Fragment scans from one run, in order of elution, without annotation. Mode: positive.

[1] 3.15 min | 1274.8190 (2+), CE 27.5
moz 309.280 | y 19
moz 310.284 | y 5
moz 459.249 | y 75
moz 460.253 | y 13
moz 485.265 | y 18
moz 486.269 | y 4
moz 510.362 | y 4
moz 518.324 | y 100
moz 519.326 | y 19
moz 544.338 | y 31
moz 545.339 | y 5
moz 1013.663 | y 6
moz 1014.651 | y 4
moz 1039.678 | y 5

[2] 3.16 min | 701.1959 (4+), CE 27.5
moz 230.143 | y 8
moz 239.149 | y 8
moz 270.542 | y 8
moz 280.787 | y 8
moz 309.280 | y 100
moz 310.283 | y 24
moz 371.230 | y 10
moz 425.647 | y 9
moz 1159.004 | y 12

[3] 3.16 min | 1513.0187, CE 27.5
moz 104.107 | y 92
moz 105.111 | y 5
moz 184.074 | y 100
moz 459.247 | y 15
moz 460.250 | y 11
moz 461.252 | y 8
moz 478.331 | y 12
moz 496.341 | y 58
moz 504.345 | y 6
moz 518.322 | y 10
moz 519.325 | y 13
moz 520.329 | y 8
moz 522.359 | y 20
moz 771.476 | y 5

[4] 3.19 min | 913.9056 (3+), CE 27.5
moz 221.140 | y 3
moz 239.150 | y 5
moz 283.177 | y 5
moz 287.148 | y 3
moz 307.265 | y 6
moz 309.280 | y 100
moz 310.283 | y 7
moz 327.203 | y 7
moz 331.175 | y 4
moz 371.230 | y 5
moz 419.228 | y 3
moz 1399.466 | y 3
moz 1752.053 | y 3
moz 2196.078 | y 3

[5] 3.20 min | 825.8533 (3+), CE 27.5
moz 175.097 | y 4
moz 177.113 | y 18
moz 199.097 | y 4
moz 221.139 | y 4
moz 239.150 | y 6
moz 243.123 | y 3
moz 283.177 | y 8
moz 287.150 | y 4
moz 307.264 | y 11
moz 309.280 | y 100
moz 310.282 | y 11
moz 327.202 | y 7
moz 331.177 | y 4
moz 419.229 | y 3

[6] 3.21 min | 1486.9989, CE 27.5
moz 104.107 | y 100
moz 105.111 | y 7
moz 184.074 | y 96
moz 185.078 | y 13
moz 302.152 | y 6
moz 315.975 | y 6
moz 391.191 | y 6
moz 459.250 | y 8
moz 478.330 | y 21
moz 496.340 | y 100
moz 497.344 | y 47
moz 518.323 | y 10
moz 715.860 | y 8
moz 1349.202 | y 8

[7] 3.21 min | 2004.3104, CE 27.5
moz 140.138 | y 12
moz 181.778 | y 14
moz 192.440 | y 18
moz 260.639 | y 16
moz 265.774 | y 14
moz 303.637 | y 16
moz 308.194 | y 16
moz 391.270 | y 18
moz 418.311 | y 20
moz 459.251 | y 78
moz 518.321 | y 100
moz 593.650 | y 23
moz 619.244 | y 22
moz 663.554 | y 21

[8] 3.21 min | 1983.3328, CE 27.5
moz 182.827 | y 15
moz 184.073 | y 56
moz 204.281 | y 18
moz 227.085 | y 16
moz 271.914 | y 20
moz 279.185 | y 23
moz 478.331 | y 27
moz 496.340 | y 100
moz 503.161 | y 19
moz 779.158 | y 28
moz 905.581 | y 27
moz 1291.455 | y 27
moz 1586.949 | y 29
moz 1734.300 | y 31

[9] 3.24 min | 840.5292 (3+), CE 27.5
moz 175.097 | y 3
moz 177.113 | y 13
moz 239.150 | y 5
moz 243.124 | y 3
moz 283.176 | y 6
moz 287.150 | y 3
moz 309.280 | y 100
moz 310.283 | y 16
moz 327.202 | y 4
moz 331.177 | y 3
moz 371.228 | y 3
moz 419.229 | y 3
moz 463.257 | y 2
moz 496.343 | y 3

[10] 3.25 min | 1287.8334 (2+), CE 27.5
moz 262.117 | y 4
moz 406.601 | y 4
moz 459.249 | y 83
moz 460.255 | y 12
moz 485.265 | y 58
moz 486.270 | y 9
moz 510.357 | y 5
moz 518.323 | y 100
moz 519.329 | y 10
moz 544.339 | y 75
moz 545.341 | y 7
moz 566.029 | y 5
moz 736.181 | y 6
moz 1039.685 | y 6

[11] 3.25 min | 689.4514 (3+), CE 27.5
moz 155.070 | y 3
moz 175.098 | y 3
moz 177.113 | y 21
moz 272.128 | y 3
moz 283.176 | y 5
moz 283.265 | y 16
moz 298.974 | y 3
moz 305.350 | y 3
moz 309.280 | y 100
moz 310.283 | y 24
moz 327.203 | y 4
moz 415.255 | y 4
moz 852.126 | y 3
moz 1205.421 | y 4

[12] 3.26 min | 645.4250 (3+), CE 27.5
moz 133.086 | y 63
moz 150.667 | y 6
moz 177.112 | y 23
moz 242.637 | y 8
moz 283.265 | y 61
moz 309.280 | y 100
moz 310.284 | y 18
moz 359.998 | y 10
moz 368.002 | y 11
moz 670.671 | y 13
moz 1386.472 | y 13
moz 1621.112 | y 12
moz 1746.527 | y 12

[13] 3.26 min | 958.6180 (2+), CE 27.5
moz 133.086 | y 52
moz 137.060 | y 4
moz 142.084 | y 2
moz 155.400 | y 2
moz 175.097 | y 3
moz 177.112 | y 17
moz 273.009 | y 3
moz 283.177 | y 4
moz 309.280 | y 100
moz 310.283 | y 13
moz 486.989 | y 3
moz 593.709 | y 4
moz 618.793 | y 3

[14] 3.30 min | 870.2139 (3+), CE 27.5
moz 221.139 | y 3
moz 239.149 | y 4
moz 243.124 | y 4
moz 283.176 | y 7
moz 287.149 | y 4
moz 307.264 | y 6
moz 309.279 | y 100
moz 310.283 | y 14
moz 327.203 | y 5
moz 331.177 | y 4
moz 375.203 | y 4
moz 419.231 | y 4
moz 463.254 | y 5
moz 1024.303 | y 3

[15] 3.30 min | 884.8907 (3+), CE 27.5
moz 221.139 | y 3
moz 239.150 | y 4
moz 243.123 | y 4
moz 283.176 | y 6
moz 309.280 | y 100
moz 310.284 | y 17
moz 327.202 | y 6
moz 371.230 | y 4
moz 413.046 | y 2
moz 415.257 | y 3
moz 419.231 | y 4
moz 490.493 | y 3
moz 1827.247 | y 3
moz 2193.885 | y 3

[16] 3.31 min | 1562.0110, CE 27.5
moz 146.981 | y 8
moz 340.054 | y 6
moz 430.275 | y 7
moz 459.251 | y 48
moz 460.254 | y 15
moz 485.265 | y 100
moz 486.269 | y 33
moz 518.324 | y 40
moz 519.330 | y 18
moz 543.662 | y 6
moz 544.338 | y 72
moz 545.346 | y 32
moz 831.299 | y 8
moz 1320.431 | y 8

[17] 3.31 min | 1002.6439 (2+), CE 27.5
moz 155.070 | y 4
moz 175.097 | y 3
moz 177.113 | y 18
moz 222.814 | y 3
moz 239.149 | y 3
moz 273.899 | y 3
moz 305.595 | y 3
moz 309.279 | y 100
moz 309.315 | y 4
moz 310.283 | y 8
moz 383.312 | y 3
moz 419.230 | y 4
moz 1018.266 | y 5

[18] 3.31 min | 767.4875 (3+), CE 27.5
moz 177.113 | y 13
moz 178.169 | y 3
moz 195.123 | y 3
moz 237.983 | y 3
moz 240.508 | y 3
moz 243.123 | y 5
moz 283.176 | y 6
moz 309.279 | y 100
moz 310.283 | y 16
moz 322.441 | y 4
moz 331.177 | y 7
moz 371.225 | y 4
moz 437.781 | y 4
moz 570.857 | y 4

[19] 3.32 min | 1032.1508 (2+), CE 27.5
moz 177.112 | y 6
moz 184.074 | y 100
moz 290.082 | y 4
moz 309.278 | y 30
moz 310.284 | y 6
moz 402.781 | y 4
moz 485.266 | y 13
moz 486.269 | y 6
moz 504.350 | y 5
moz 510.356 | y 13
moz 522.358 | y 36
moz 544.352 | y 5
moz 545.342 | y 8
moz 685.424 | y 5

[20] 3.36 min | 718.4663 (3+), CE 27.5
moz 155.070 | y 2
moz 175.097 | y 2
moz 177.113 | y 15
moz 221.139 | y 3
moz 239.150 | y 2
moz 265.254 | y 2
moz 283.177 | y 3
moz 283.264 | y 3
moz 309.280 | y 100
moz 310.283 | y 19
moz 327.202 | y 3
moz 371.229 | y 3
moz 415.256 | y 2
moz 419.228 | y 2

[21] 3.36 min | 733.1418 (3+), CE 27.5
moz 155.070 | y 2
moz 175.097 | y 2
moz 177.113 | y 14
moz 221.139 | y 2
moz 239.150 | y 3
moz 265.254 | y 2
moz 283.176 | y 4
moz 283.264 | y 2
moz 309.279 | y 100
moz 310.283 | y 18
moz 327.202 | y 3
moz 371.229 | y 3
moz 463.257 | y 2
moz 503.309 | y 2

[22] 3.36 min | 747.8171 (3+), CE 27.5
moz 175.097 | y 2
moz 177.113 | y 14
moz 221.139 | y 3
moz 243.122 | y 2
moz 283.176 | y 3
moz 283.265 | y 3
moz 309.280 | y 100
moz 310.283 | y 18
moz 327.202 | y 3
moz 353.303 | y 2
moz 371.228 | y 2
moz 415.253 | y 3
moz 459.288 | y 2
moz 463.256 | y 2

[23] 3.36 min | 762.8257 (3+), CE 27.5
moz 177.112 | y 17
moz 221.141 | y 2
moz 239.151 | y 3
moz 265.254 | y 3
moz 273.641 | y 2
moz 283.175 | y 3
moz 309.280 | y 100
moz 310.283 | y 21
moz 327.201 | y 3
moz 371.228 | y 3
moz 415.254 | y 2
moz 459.283 | y 3
moz 654.261 | y 2
moz 673.107 | y 2

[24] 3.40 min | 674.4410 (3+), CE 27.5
moz 155.071 | y 3
moz 177.113 | y 15
moz 184.074 | y 8
moz 221.140 | y 3
moz 239.151 | y 3
moz 283.177 | y 4
moz 283.265 | y 6
moz 309.280 | y 100
moz 310.283 | y 17
moz 327.203 | y 3
moz 371.232 | y 3
moz 375.206 | y 3
moz 419.227 | y 3
moz 459.283 | y 3

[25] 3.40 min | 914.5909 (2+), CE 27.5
moz 131.070 | y 4
moz 133.086 | y 40
moz 137.060 | y 2
moz 155.070 | y 3
moz 175.096 | y 3
moz 177.113 | y 13
moz 221.139 | y 2
moz 239.149 | y 4
moz 283.176 | y 3
moz 287.150 | y 2
moz 309.280 | y 100
moz 310.283 | y 4
moz 327.204 | y 3
moz 419.230 | y 3

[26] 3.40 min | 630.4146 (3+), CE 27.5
moz 133.086 | y 59
moz 155.070 | y 7
moz 177.113 | y 18
moz 196.110 | y 5
moz 283.262 | y 38
moz 305.671 | y 6
moz 309.280 | y 100
moz 310.282 | y 12
moz 379.475 | y 7
moz 758.923 | y 7
moz 1597.828 | y 10

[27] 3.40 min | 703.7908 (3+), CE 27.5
moz 155.070 | y 2
moz 175.097 | y 3
moz 177.113 | y 13
moz 221.138 | y 3
moz 239.149 | y 3
moz 283.176 | y 3
moz 283.264 | y 2
moz 309.280 | y 100
moz 310.282 | y 12
moz 327.203 | y 4
moz 371.228 | y 3
moz 415.256 | y 3
moz 459.281 | y 2
moz 507.288 | y 2

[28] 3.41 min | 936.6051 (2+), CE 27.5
moz 131.071 | y 4
moz 133.086 | y 42
moz 134.089 | y 2
moz 137.059 | y 3
moz 155.070 | y 3
moz 175.097 | y 4
moz 177.113 | y 12
moz 221.139 | y 2
moz 283.176 | y 3
moz 309.280 | y 100
moz 310.283 | y 22
moz 327.201 | y 3
moz 371.230 | y 2
moz 419.229 | y 2

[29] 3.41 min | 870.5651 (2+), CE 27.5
moz 131.071 | y 6
moz 133.086 | y 58
moz 137.060 | y 3
moz 155.070 | y 4
moz 175.097 | y 3
moz 177.113 | y 20
moz 221.139 | y 3
moz 239.150 | y 3
moz 283.176 | y 4
moz 309.279 | y 100
moz 310.283 | y 6
moz 327.202 | y 5
moz 419.228 | y 4
moz 463.257 | y 4

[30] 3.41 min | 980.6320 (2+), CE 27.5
moz 137.060 | y 2
moz 155.071 | y 3
moz 175.097 | y 2
moz 177.112 | y 11
moz 221.139 | y 2
moz 239.149 | y 2
moz 283.176 | y 2
moz 309.279 | y 100
moz 310.284 | y 16
moz 327.203 | y 2
moz 371.231 | y 2
moz 375.203 | y 2
moz 419.230 | y 2
moz 463.260 | y 1

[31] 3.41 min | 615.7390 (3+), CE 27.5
moz 133.086 | y 73
moz 211.814 | y 19
moz 283.264 | y 47
moz 309.280 | y 100
moz 347.442 | y 25
moz 386.363 | y 23
moz 958.570 | y 31
moz 1050.027 | y 42
moz 1457.821 | y 34

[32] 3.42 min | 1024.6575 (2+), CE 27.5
moz 177.112 | y 8
moz 184.074 | y 8
moz 309.279 | y 100
moz 310.281 | y 13
moz 353.307 | y 3
moz 485.267 | y 9
moz 486.272 | y 6
moz 496.344 | y 7
moz 529.401 | y 10
moz 544.338 | y 5
moz 545.341 | y 6
moz 747.529 | y 3
moz 1232.835 | y 3
moz 1289.804 | y 4

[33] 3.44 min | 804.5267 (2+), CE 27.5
moz 111.044 | y 7
moz 113.060 | y 6
moz 131.071 | y 9
moz 133.086 | y 100
moz 137.060 | y 6
moz 155.070 | y 6
moz 177.113 | y 31
moz 221.139 | y 7
moz 239.149 | y 7
moz 283.174 | y 8
moz 287.150 | y 6
moz 309.280 | y 100
moz 327.202 | y 7
moz 419.231 | y 6

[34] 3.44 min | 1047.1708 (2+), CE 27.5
moz 171.725 | y 5
moz 177.112 | y 11
moz 184.075 | y 5
moz 309.280 | y 100
moz 310.284 | y 20
moz 459.250 | y 13
moz 474.875 | y 6
moz 485.266 | y 9
moz 486.266 | y 7
moz 492.312 | y 14
moz 518.325 | y 8
moz 545.345 | y 8
moz 551.381 | y 12
moz 1154.518 | y 7

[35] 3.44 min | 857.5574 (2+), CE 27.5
moz 133.086 | y 27
moz 175.097 | y 2
moz 177.112 | y 7
moz 283.264 | y 100
moz 284.270 | y 4
moz 309.279 | y 6
moz 331.173 | y 3
moz 358.809 | y 3
moz 500.897 | y 3
moz 567.262 | y 3
moz 573.661 | y 3
moz 576.988 | y 3
moz 1179.398 | y 4
moz 1460.520 | y 4

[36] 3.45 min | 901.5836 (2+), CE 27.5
moz 131.070 | y 4
moz 133.086 | y 31
moz 177.112 | y 8
moz 195.123 | y 4
moz 229.225 | y 4
moz 283.264 | y 100
moz 284.268 | y 17
moz 309.281 | y 6
moz 327.203 | y 4
moz 504.355 | y 5
moz 570.338 | y 5
moz 733.561 | y 5
moz 1154.477 | y 6
moz 1682.736 | y 6

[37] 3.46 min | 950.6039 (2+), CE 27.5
moz 133.086 | y 32
moz 177.113 | y 9
moz 218.906 | y 4
moz 228.988 | y 5
moz 309.280 | y 100
moz 310.283 | y 18
moz 365.642 | y 5
moz 366.062 | y 5
moz 894.826 | y 7
moz 1251.229 | y 7
moz 1632.209 | y 7

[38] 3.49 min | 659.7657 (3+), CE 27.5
moz 155.070 | y 3
moz 175.097 | y 2
moz 177.113 | y 14
moz 239.150 | y 3
moz 243.123 | y 2
moz 265.252 | y 3
moz 283.177 | y 5
moz 309.280 | y 100
moz 310.283 | y 23
moz 327.202 | y 3
moz 415.255 | y 2
moz 661.442 | y 2
moz 1279.066 | y 2
moz 1319.670 | y 3

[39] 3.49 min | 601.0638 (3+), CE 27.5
moz 132.216 | y 17
moz 133.086 | y 50
moz 134.941 | y 16
moz 221.940 | y 23
moz 283.263 | y 49
moz 290.841 | y 21
moz 305.879 | y 25
moz 309.280 | y 100
moz 616.479 | y 26
moz 916.504 | y 32
moz 931.582 | y 29
moz 1217.608 | y 29

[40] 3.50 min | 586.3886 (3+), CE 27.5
moz 133.085 | y 14
moz 161.117 | y 13
moz 205.450 | y 15
moz 220.710 | y 14
moz 283.266 | y 27
moz 309.282 | y 24
moz 459.248 | y 33
moz 518.319 | y 19
moz 527.255 | y 100
moz 594.727 | y 17
moz 846.253 | y 21
moz 890.336 | y 21
moz 1405.881 | y 20

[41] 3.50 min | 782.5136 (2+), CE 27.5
moz 111.045 | y 9
moz 113.060 | y 7
moz 131.070 | y 8
moz 133.086 | y 100
moz 137.060 | y 8
moz 155.071 | y 10
moz 175.097 | y 7
moz 177.113 | y 30
moz 239.150 | y 8
moz 283.263 | y 10
moz 287.149 | y 7
moz 309.280 | y 95
moz 310.283 | y 22
moz 331.177 | y 7

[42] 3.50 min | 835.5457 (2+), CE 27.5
moz 131.071 | y 4
moz 133.086 | y 25
moz 177.112 | y 8
moz 254.071 | y 3
moz 283.176 | y 3
moz 283.264 | y 100
moz 284.267 | y 16
moz 296.246 | y 2
moz 309.279 | y 4
moz 400.764 | y 2
moz 419.232 | y 3
moz 431.682 | y 2
moz 517.209 | y 3
moz 972.188 | y 3

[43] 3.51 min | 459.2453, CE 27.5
moz 89.060 | y 10
moz 91.949 | y 28
moz 133.086 | y 16
moz 144.091 | y 7
moz 146.982 | y 38
moz 154.870 | y 7
moz 246.154 | y 9
moz 313.274 | y 16
moz 459.250 | y 100

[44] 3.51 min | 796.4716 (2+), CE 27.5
moz 111.044 | y 9
moz 113.059 | y 7
moz 131.070 | y 7
moz 133.086 | y 100
moz 134.089 | y 6
moz 137.060 | y 8
moz 155.070 | y 9
moz 175.096 | y 6
moz 177.113 | y 26
moz 239.150 | y 7
moz 243.123 | y 6
moz 283.176 | y 9
moz 309.279 | y 90
moz 310.282 | y 17

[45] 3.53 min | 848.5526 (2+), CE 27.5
moz 133.086 | y 37
moz 137.060 | y 4
moz 155.070 | y 2
moz 177.113 | y 10
moz 199.096 | y 2
moz 239.150 | y 2
moz 243.124 | y 2
moz 283.176 | y 3
moz 309.280 | y 100
moz 310.283 | y 5
moz 327.204 | y 2
moz 331.176 | y 3
moz 375.201 | y 2
moz 419.233 | y 2

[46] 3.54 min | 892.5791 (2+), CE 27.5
moz 131.071 | y 2
moz 133.086 | y 30
moz 137.060 | y 2
moz 155.070 | y 2
moz 175.097 | y 2
moz 177.113 | y 10
moz 239.149 | y 2
moz 283.176 | y 2
moz 309.280 | y 100
moz 310.283 | y 4
moz 327.202 | y 2
moz 375.203 | y 3
moz 419.229 | y 2
moz 463.256 | y 2

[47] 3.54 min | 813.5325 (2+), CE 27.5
moz 133.086 | y 24
moz 175.345 | y 2
moz 177.112 | y 8
moz 182.242 | y 2
moz 191.088 | y 2
moz 195.466 | y 2
moz 283.232 | y 5
moz 283.264 | y 100
moz 284.268 | y 4
moz 309.280 | y 5
moz 519.004 | y 3
moz 768.366 | y 3
moz 1265.045 | y 4
moz 1529.254 | y 4

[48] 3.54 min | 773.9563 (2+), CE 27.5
moz 111.044 | y 9
moz 113.060 | y 8
moz 131.070 | y 8
moz 133.086 | y 99
moz 137.060 | y 9
moz 155.070 | y 9
moz 175.097 | y 9
moz 177.113 | y 32
moz 195.123 | y 6
moz 199.097 | y 6
moz 239.151 | y 6
moz 283.176 | y 9
moz 309.280 | y 100
moz 327.201 | y 6

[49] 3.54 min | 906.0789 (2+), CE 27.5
moz 132.569 | y 3
moz 133.086 | y 30
moz 137.060 | y 3
moz 177.113 | y 9
moz 208.934 | y 3
moz 215.047 | y 3
moz 309.280 | y 100
moz 310.281 | y 4
moz 316.636 | y 4
moz 541.063 | y 4
moz 629.691 | y 4
moz 651.430 | y 5
moz 1082.822 | y 5
moz 1678.193 | y 6

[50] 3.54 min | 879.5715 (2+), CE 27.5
moz 133.086 | y 30
moz 145.764 | y 6
moz 160.136 | y 7
moz 177.112 | y 10
moz 187.242 | y 6
moz 204.684 | y 7
moz 283.264 | y 100
moz 309.278 | y 11
moz 419.752 | y 9
moz 690.078 | y 10
moz 1094.760 | y 11
moz 1267.083 | y 13

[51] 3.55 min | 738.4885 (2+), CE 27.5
moz 111.045 | y 9
moz 131.071 | y 7
moz 133.086 | y 100
moz 137.060 | y 8
moz 151.097 | y 6
moz 155.071 | y 8
moz 177.113 | y 28
moz 243.123 | y 7
moz 283.175 | y 6
moz 283.264 | y 17
moz 287.150 | y 9
moz 309.279 | y 53
moz 310.284 | y 15
moz 375.203 | y 6

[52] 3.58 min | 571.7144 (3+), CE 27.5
moz 146.982 | y 8
moz 184.074 | y 100
moz 210.401 | y 7
moz 235.389 | y 9
moz 275.122 | y 7
moz 293.756 | y 8
moz 445.269 | y 26
moz 479.035 | y 8
moz 504.345 | y 11
moz 512.285 | y 45
moz 513.285 | y 37
moz 554.364 | y 17
moz 645.908 | y 10
moz 955.902 | y 10

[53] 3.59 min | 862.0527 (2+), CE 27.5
moz 131.070 | y 3
moz 133.086 | y 30
moz 144.238 | y 2
moz 155.071 | y 2
moz 175.096 | y 2
moz 177.113 | y 8
moz 178.645 | y 2
moz 181.458 | y 2
moz 209.719 | y 2
moz 295.311 | y 2
moz 309.280 | y 100
moz 310.282 | y 3
moz 946.405 | y 3

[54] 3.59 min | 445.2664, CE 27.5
moz 91.951 | y 28
moz 119.834 | y 8
moz 146.981 | y 11
moz 192.202 | y 7
moz 219.180 | y 8
moz 445.270 | y 100

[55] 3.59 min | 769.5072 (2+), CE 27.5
moz 120.352 | y 6
moz 121.229 | y 5
moz 133.086 | y 42
moz 177.113 | y 8
moz 283.264 | y 100
moz 284.267 | y 7
moz 495.637 | y 6
moz 506.651 | y 7
moz 1159.673 | y 7
moz 1163.525 | y 8

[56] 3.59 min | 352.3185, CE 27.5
moz 81.070 | y 66
moz 91.953 | y 61
moz 95.086 | y 72
moz 109.102 | y 44
moz 182.998 | y 35
moz 317.285 | y 53
moz 335.295 | y 100

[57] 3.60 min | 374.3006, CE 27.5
moz 82.038 | y 2
moz 91.951 | y 7
moz 199.928 | y 2
moz 212.121 | y 2
moz 374.304 | y 100

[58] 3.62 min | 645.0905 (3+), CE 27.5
moz 133.086 | y 40
moz 172.176 | y 3
moz 177.113 | y 15
moz 180.592 | y 3
moz 239.150 | y 5
moz 283.176 | y 4
moz 286.993 | y 5
moz 309.279 | y 100
moz 310.282 | y 19
moz 368.364 | y 4
moz 569.437 | y 4
moz 683.023 | y 5
moz 767.844 | y 5

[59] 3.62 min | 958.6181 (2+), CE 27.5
moz 133.086 | y 31
moz 177.112 | y 11
moz 283.177 | y 5
moz 309.280 | y 100
moz 369.987 | y 4

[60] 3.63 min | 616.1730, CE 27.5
moz 61.904 | y 1
moz 61.907 | y 2
moz 89.060 | y 3
moz 90.876 | y 1
moz 91.950 | y 1
moz 92.015 | y 1
moz 133.087 | y 2
moz 309.279 | y 2
moz 557.166 | y 31
moz 616.179 | y 100

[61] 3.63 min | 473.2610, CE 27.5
moz 91.949 | y 9
moz 91.955 | y 11
moz 126.866 | y 5
moz 146.983 | y 42
moz 155.984 | y 5
moz 194.229 | y 5
moz 195.831 | y 7
moz 198.170 | y 6
moz 233.071 | y 5
moz 263.265 | y 6
moz 327.290 | y 23
moz 348.202 | y 6
moz 422.788 | y 5
moz 473.265 | y 100

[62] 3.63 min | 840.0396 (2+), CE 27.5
moz 131.070 | y 3
moz 133.086 | y 35
moz 177.112 | y 12
moz 195.124 | y 3
moz 239.148 | y 3
moz 283.178 | y 4
moz 309.280 | y 100
moz 310.284 | y 23
moz 368.607 | y 3
moz 605.294 | y 3
moz 671.708 | y 3
moz 747.756 | y 3
moz 870.427 | y 3
moz 1027.850 | y 4

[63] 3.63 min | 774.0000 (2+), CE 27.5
moz 111.044 | y 3
moz 113.060 | y 3
moz 131.070 | y 4
moz 133.086 | y 41
moz 137.060 | y 3
moz 155.071 | y 4
moz 177.113 | y 13
moz 239.150 | y 3
moz 283.176 | y 3
moz 309.280 | y 100
moz 310.284 | y 5
moz 331.177 | y 4
moz 419.233 | y 3
moz 1526.021 | y 3

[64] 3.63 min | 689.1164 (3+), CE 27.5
moz 177.113 | y 9
moz 309.279 | y 100
moz 310.285 | y 18
moz 408.095 | y 7
moz 448.094 | y 7
moz 614.292 | y 7
moz 807.714 | y 9
moz 897.895 | y 7
moz 938.507 | y 7
moz 964.657 | y 8
moz 1197.268 | y 9
moz 1516.129 | y 8
moz 1778.169 | y 8
moz 1824.985 | y 10

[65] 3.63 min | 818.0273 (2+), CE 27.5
moz 113.060 | y 3
moz 131.070 | y 3
moz 133.086 | y 38
moz 134.089 | y 2
moz 155.070 | y 3
moz 177.113 | y 9
moz 239.149 | y 3
moz 283.177 | y 3
moz 287.150 | y 3
moz 309.279 | y 100
moz 310.283 | y 20
moz 375.205 | y 3
moz 684.422 | y 2
moz 743.557 | y 3

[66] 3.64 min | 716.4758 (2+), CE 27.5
moz 111.044 | y 10
moz 133.086 | y 85
moz 134.090 | y 11
moz 137.060 | y 7
moz 155.071 | y 12
moz 175.097 | y 9
moz 177.113 | y 16
moz 184.075 | y 8
moz 243.124 | y 9
moz 283.263 | y 18
moz 287.151 | y 8
moz 309.279 | y 100
moz 310.283 | y 17
moz 1063.153 | y 7

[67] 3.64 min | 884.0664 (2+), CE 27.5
moz 133.086 | y 28
moz 177.113 | y 8
moz 300.064 | y 6
moz 309.280 | y 100
moz 310.281 | y 8
moz 349.567 | y 5
moz 385.592 | y 5
moz 395.728 | y 5
moz 437.631 | y 6
moz 878.445 | y 9
moz 902.174 | y 7
moz 1352.359 | y 7
moz 1470.590 | y 7
moz 1712.456 | y 8

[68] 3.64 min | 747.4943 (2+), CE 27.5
moz 133.086 | y 35
moz 177.113 | y 14
moz 206.524 | y 10
moz 217.944 | y 10
moz 280.666 | y 12
moz 280.698 | y 10
moz 283.264 | y 100
moz 302.640 | y 11
moz 309.278 | y 17
moz 311.295 | y 15
moz 519.848 | y 11
moz 889.127 | y 13
moz 953.210 | y 12
moz 964.327 | y 12

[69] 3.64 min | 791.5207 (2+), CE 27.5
moz 111.747 | y 5
moz 124.368 | y 6
moz 133.086 | y 32
moz 283.264 | y 100
moz 359.655 | y 10
moz 507.926 | y 11
moz 814.464 | y 12
moz 1173.742 | y 12
moz 1508.808 | y 12

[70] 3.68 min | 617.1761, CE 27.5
moz 62.018 | y 1
moz 91.953 | y 2
moz 104.108 | y 1
moz 110.893 | y 1
moz 181.187 | y 1
moz 210.819 | y 1
moz 256.989 | y 1
moz 324.249 | y 1
moz 499.152 | y 1
moz 544.161 | y 1
moz 557.162 | y 1
moz 558.169 | y 24
moz 584.110 | y 1
moz 617.182 | y 100

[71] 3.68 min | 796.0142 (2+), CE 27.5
moz 133.086 | y 30
moz 155.070 | y 4
moz 177.112 | y 9
moz 221.140 | y 3
moz 309.279 | y 100
moz 310.284 | y 7
moz 331.175 | y 4
moz 419.227 | y 4
moz 525.611 | y 3
moz 537.769 | y 3
moz 546.641 | y 3
moz 678.157 | y 4
moz 835.481 | y 3
moz 869.133 | y 3

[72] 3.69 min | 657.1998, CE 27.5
moz 91.953 | y 1
moz 557.165 | y 9
moz 616.179 | y 100
moz 657.205 | y 2

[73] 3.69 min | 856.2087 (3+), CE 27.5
moz 177.113 | y 31
moz 187.677 | y 16
moz 202.562 | y 16
moz 214.667 | y 19
moz 309.280 | y 58
moz 311.295 | y 100
moz 403.331 | y 21
moz 448.375 | y 21
moz 687.241 | y 25
moz 780.798 | y 24
moz 858.441 | y 30
moz 2014.394 | y 29

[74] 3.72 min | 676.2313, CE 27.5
moz 91.953 | y 2
moz 557.165 | y 10
moz 616.179 | y 100
moz 657.199 | y 3

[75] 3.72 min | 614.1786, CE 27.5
moz 59.064 | y 4
moz 89.060 | y 5
moz 91.950 | y 11
moz 175.112 | y 4
moz 285.239 | y 5
moz 555.169 | y 28
moz 614.184 | y 100

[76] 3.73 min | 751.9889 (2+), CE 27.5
moz 111.045 | y 5
moz 131.070 | y 4
moz 133.086 | y 42
moz 154.277 | y 3
moz 177.112 | y 13
moz 298.017 | y 3
moz 309.245 | y 6
moz 309.280 | y 100
moz 310.283 | y 6
moz 532.817 | y 3
moz 536.568 | y 3
moz 540.265 | y 4
moz 1023.267 | y 4

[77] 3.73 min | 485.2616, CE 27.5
moz 73.890 | y 45
moz 91.949 | y 100
moz 91.955 | y 71
moz 104.107 | y 52
moz 111.104 | y 43
moz 146.007 | y 42
moz 146.983 | y 78
moz 320.335 | y 44
moz 363.199 | y 47
moz 485.262 | y 98

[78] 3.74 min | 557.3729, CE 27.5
moz 91.948 | y 18
moz 91.954 | y 17
moz 104.107 | y 100
moz 105.111 | y 26
moz 184.074 | y 11
moz 211.032 | y 9
moz 327.108 | y 9
moz 398.251 | y 10

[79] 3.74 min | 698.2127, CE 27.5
moz 62.001 | y 19
moz 89.060 | y 74
moz 91.951 | y 68
moz 131.070 | y 17
moz 184.073 | y 25
moz 220.233 | y 18
moz 480.329 | y 23
moz 521.142 | y 100
moz 656.173 | y 39
moz 666.599 | y 23
moz 695.430 | y 26

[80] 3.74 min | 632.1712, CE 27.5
moz 91.949 | y 40
moz 138.097 | y 21
moz 183.833 | y 19
moz 189.791 | y 22
moz 396.436 | y 23
moz 486.908 | y 22
moz 586.630 | y 26
moz 632.171 | y 100

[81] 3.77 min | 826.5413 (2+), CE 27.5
moz 131.070 | y 3
moz 133.086 | y 32
moz 137.060 | y 3
moz 175.097 | y 2
moz 177.113 | y 12
moz 239.149 | y 3
moz 243.124 | y 2
moz 283.176 | y 2
moz 307.264 | y 3
moz 309.279 | y 100
moz 310.281 | y 3
moz 311.295 | y 6
moz 331.177 | y 3
moz 375.205 | y 3

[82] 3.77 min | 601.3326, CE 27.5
moz 54.005 | y 4
moz 91.955 | y 10
moz 104.107 | y 6
moz 144.060 | y 5
moz 148.995 | y 5
moz 184.074 | y 100
moz 185.078 | y 18
moz 341.305 | y 16
moz 454.075 | y 5
moz 464.259 | y 6
moz 570.274 | y 5
moz 597.895 | y 6

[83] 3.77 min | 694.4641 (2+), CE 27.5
moz 133.086 | y 36
moz 144.980 | y 7
moz 177.113 | y 13
moz 184.074 | y 36
moz 232.754 | y 7
moz 243.121 | y 6
moz 301.722 | y 7
moz 309.280 | y 100
moz 415.939 | y 7
moz 734.198 | y 7
moz 961.185 | y 7
moz 1128.530 | y 8

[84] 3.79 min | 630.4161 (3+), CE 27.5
moz 133.086 | y 100
moz 155.384 | y 49
moz 179.798 | y 61
moz 195.906 | y 67
moz 203.977 | y 60
moz 214.497 | y 59
moz 382.450 | y 84

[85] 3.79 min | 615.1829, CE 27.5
moz 59.895 | y 12
moz 91.949 | y 23
moz 91.954 | y 17
moz 108.131 | y 14
moz 123.023 | y 13
moz 146.982 | y 78
moz 226.849 | y 15
moz 273.987 | y 14
moz 342.310 | y 29
moz 488.284 | y 69
moz 547.361 | y 34
moz 556.171 | y 38
moz 615.188 | y 100

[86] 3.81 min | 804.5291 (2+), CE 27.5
moz 133.086 | y 38
moz 177.112 | y 12
moz 184.075 | y 4
moz 239.149 | y 4
moz 258.716 | y 3
moz 290.573 | y 3
moz 297.429 | y 3
moz 309.280 | y 100
moz 309.315 | y 6
moz 310.284 | y 4
moz 311.292 | y 4
moz 365.872 | y 3
moz 602.559 | y 4
moz 713.789 | y 4

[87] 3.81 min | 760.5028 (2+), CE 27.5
moz 111.045 | y 5
moz 133.086 | y 41
moz 137.060 | y 3
moz 139.442 | y 3
moz 171.479 | y 3
moz 177.113 | y 17
moz 184.074 | y 11
moz 239.151 | y 3
moz 243.122 | y 4
moz 309.280 | y 100
moz 310.283 | y 5
moz 394.020 | y 3
moz 910.655 | y 4
moz 1252.477 | y 4

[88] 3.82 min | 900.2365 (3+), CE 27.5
moz 203.062 | y 12
moz 309.281 | y 21
moz 311.294 | y 100
moz 312.298 | y 16
moz 326.437 | y 15
moz 408.513 | y 14
moz 546.359 | y 25
moz 600.880 | y 15
moz 718.783 | y 16
moz 1171.914 | y 19
moz 1544.755 | y 24

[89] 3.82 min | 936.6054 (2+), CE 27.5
moz 133.086 | y 49
moz 156.604 | y 21
moz 211.944 | y 21
moz 218.812 | y 23
moz 226.470 | y 20
moz 309.280 | y 100
moz 335.928 | y 29
moz 415.152 | y 27

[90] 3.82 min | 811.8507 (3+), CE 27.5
moz 177.113 | y 17
moz 184.074 | y 19
moz 199.925 | y 16
moz 208.118 | y 14
moz 251.574 | y 16
moz 283.914 | y 17
moz 311.296 | y 100
moz 318.220 | y 18
moz 418.441 | y 18
moz 597.917 | y 18
moz 607.472 | y 20

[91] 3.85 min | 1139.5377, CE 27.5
moz 86.097 | y 10
moz 91.951 | y 1
moz 104.108 | y 3
moz 146.982 | y 5
moz 341.307 | y 1
moz 487.280 | y 6
moz 488.282 | y 5
moz 489.286 | y 2
moz 546.354 | y 5
moz 547.359 | y 5
moz 548.359 | y 2
moz 557.165 | y 2
moz 616.179 | y 100
moz 657.210 | y 3

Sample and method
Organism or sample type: Mus musculus
MS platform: Thermo Q Exactive Orbitrap
Study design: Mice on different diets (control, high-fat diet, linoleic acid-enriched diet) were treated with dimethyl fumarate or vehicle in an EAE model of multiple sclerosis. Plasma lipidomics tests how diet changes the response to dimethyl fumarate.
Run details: medium: high-fat diet; material: blood plasma; treatment: vehicle; chromatography: Reversed phase; Thermo Acclaim C30 (150 x 2.1mm,3um); sample source: Plasma
Project: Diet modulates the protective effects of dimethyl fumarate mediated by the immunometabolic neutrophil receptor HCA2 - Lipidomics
